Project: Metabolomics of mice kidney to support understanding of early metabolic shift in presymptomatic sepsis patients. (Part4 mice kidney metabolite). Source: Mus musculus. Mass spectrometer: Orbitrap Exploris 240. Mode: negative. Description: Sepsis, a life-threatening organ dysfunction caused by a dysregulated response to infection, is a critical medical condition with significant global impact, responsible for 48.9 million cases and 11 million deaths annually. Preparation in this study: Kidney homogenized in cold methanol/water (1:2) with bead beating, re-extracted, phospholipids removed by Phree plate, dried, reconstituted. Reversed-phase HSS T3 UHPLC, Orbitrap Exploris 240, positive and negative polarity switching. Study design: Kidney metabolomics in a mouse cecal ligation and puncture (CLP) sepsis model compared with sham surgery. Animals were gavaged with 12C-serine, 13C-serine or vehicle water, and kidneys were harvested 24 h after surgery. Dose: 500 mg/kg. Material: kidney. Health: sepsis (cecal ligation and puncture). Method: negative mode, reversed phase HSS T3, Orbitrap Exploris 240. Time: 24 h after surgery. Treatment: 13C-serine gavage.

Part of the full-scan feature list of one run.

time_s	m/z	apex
327	265.119	2.6e6
328	316.188	7.8e5
328	336.157	7.6e5
329	279.099	2.0e6
330	418.144	9.6e5
331	340.128	1.2e6
331	286.177	8.5e5
331	444.168	2.8e6
331	490.174	1.7e6
331	217.119	1.5e6
331	352.101	1.1e6
331	317.045	7.5e5
332	241.083	4.7e6
332	172.122	3.3e6
332	277.060	2.9e6
332	355.076	2.9e6
332	287.089	2.7e6
332	617.297	1.2e6
332	318.052	1.0e6
333	375.188	1.3e6
333	436.118	1.2e6
334	452.228	3.5e6
334	479.248	1.1e6
334	462.257	1.1e6
335	164.072	8.2e6
335	231.932	4.9e6
335	187.942	4.1e6
335	712.220	2.8e6
335	429.074	2.3e6
335	68.996	2.2e6
335	593.147	2.1e6
335	351.005	1.6e6
335	547.141	1.2e6
335	310.002	1.2e6
335	147.045	1.1e6
335	416.251	1.1e6
335	445.120	1.1e6
335	419.047	9.0e5
335	373.209	7.5e5
335	247.112	1.1e7
335	428.068	2.7e6
335	244.130	9.1e5
335	258.146	8.9e5
336	474.073	1.2e6
337	521.286	3.8e6
337	599.302	1.8e6
337	548.305	1.6e6
337	485.309	1.1e6
337	531.315	1.1e6
337	308.994	8.0e5
337	452.192	1.7e6
337	530.208	1.3e6
337	286.177	1.0e6
339	201.124	2.6e6
339	354.144	8.6e5
339	432.160	7.4e5
340	293.114	1.8e6
341	279.135	3.2e6
342	217.119	9.1e6
342	411.165	1.5e6
342	489.182	1.2e6
342	187.109	1.1e6
343	444.210	8.3e5
343	332.183	8.3e5
344	316.188	3.0e6
344	541.263	2.6e6
344	231.135	1.1e6
344	441.176	8.4e5
344	430.181	7.5e5
345	244.130	3.0e6
345	131.035	7.5e5
347	279.135	7.8e5
347	593.310	2.5e6
348	218.103	3.3e7
348	437.214	1.8e7
348	112.986	6.6e6
348	332.096	5.5e6
348	258.146	4.6e6
348	88.040	1.5e6
348	259.130	1.1e6
348	490.126	1.1e6
349	235.109	2.5e6
349	247.112	1.2e6
351	187.109	2.9e6
351	358.198	1.2e6
351	286.177	7.9e5
351	221.093	4.1e6
352	201.124	2.9e7
352	403.256	1.9e6
352	336.018	7.9e5
353	346.047	1.7e6
353	502.173	1.2e6
353	492.144	1.1e6
353	433.267	7.9e5
354	231.135	9.9e6
354	463.278	1.1e6
354	304.130	7.3e5
357	172.991	1.3e6
357	229.156	1.6e7
357	459.319	2.4e6
357	374.078	9.5e5
358	68.996	1.5e6
359	259.130	1.0e7
360	330.204	1.3e6
361	245.114	4.3e6
362	227.104	3.4e6
362	300.193	1.0e6
363	129.056	1.5e6
364	293.151	3.1e6
364	233.097	1.2e6
364	467.262	8.2e6
364	251.104	6.1e6
366	278.115	2.7e6
366	582.289	1.1e6
366	444.196	1.8e6
366	661.414	9.2e5
367	229.156	2.0e7
367	330.203	1.8e7
367	459.319	3.4e6
367	628.848	2.7e6
367	292.130	1.4e6
367	374.078	7.8e5
367	560.367	7.6e5
368	261.128	7.1e6
368	288.156	2.9e6
368	221.093	1.3e6
368	346.162	1.2e6
368	491.291	1.1e6
369	555.279	4.6e6
370	203.083	1.8e6
370	260.104	1.8e6
370	300.193	1.3e6
370	227.140	8.5e5
370	293.151	3.7e6
370	403.183	1.1e6
372	190.054	4.0e6
372	509.213	8.3e5
372	265.119	1.6e7
372	235.109	9.9e6
372	531.246	1.4e6
372	501.236	1.1e6
372	379.112	7.9e5
373	129.056	3.6e6
373	272.162	1.5e6
373	691.817	1.4e6
373	514.213	8.0e5
373	436.197	7.9e5
373	432.235	7.3e5
374	517.288	8.0e5
374	501.218	1.8e6
374	423.202	1.2e6
375	302.172	7.8e5
376	261.128	5.5e6
376	293.114	4.0e6
376	322.141	2.3e6
376	651.340	1.0e6
376	425.181	2.5e6
376	503.197	2.2e6
376	389.204	1.2e6
376	452.200	8.3e5
378	279.099	1.2e6
378	261.088	8.0e5
378	471.208	7.3e5
378	273.146	2.7e6
378	748.359	2.6e6
378	401.204	1.2e6
378	330.167	1.1e6
378	346.162	1.1e6
380	229.156	6.5e7
380	459.319	1.7e7
380	558.236	1.5e6
380	374.078	1.5e6
380	742.393	1.1e6
380	530.356	9.8e5
380	548.207	8.3e5
380	220.065	8.2e5
380	366.214	3.3e6
380	378.203	1.7e6
380	293.151	1.3e6
380	617.388	8.5e5
380	316.151	7.8e5
381	560.367	8.1e5
382	458.226	5.7e6
382	653.327	8.5e5
383	263.140	4.3e6
383	691.392	9.3e5
383	517.255	1.4e6
383	595.271	1.3e6
383	402.178	1.1e6
383	481.278	9.3e5
384	364.188	3.0e6
384	444.196	2.2e6
384	376.209	1.3e6
384	330.204	1.0e6
385	261.128	2.8e6
385	300.193	1.2e6
387	178.051	4.0e6
387	232.119	7.2e6
387	293.151	4.3e6
387	146.082	3.5e6
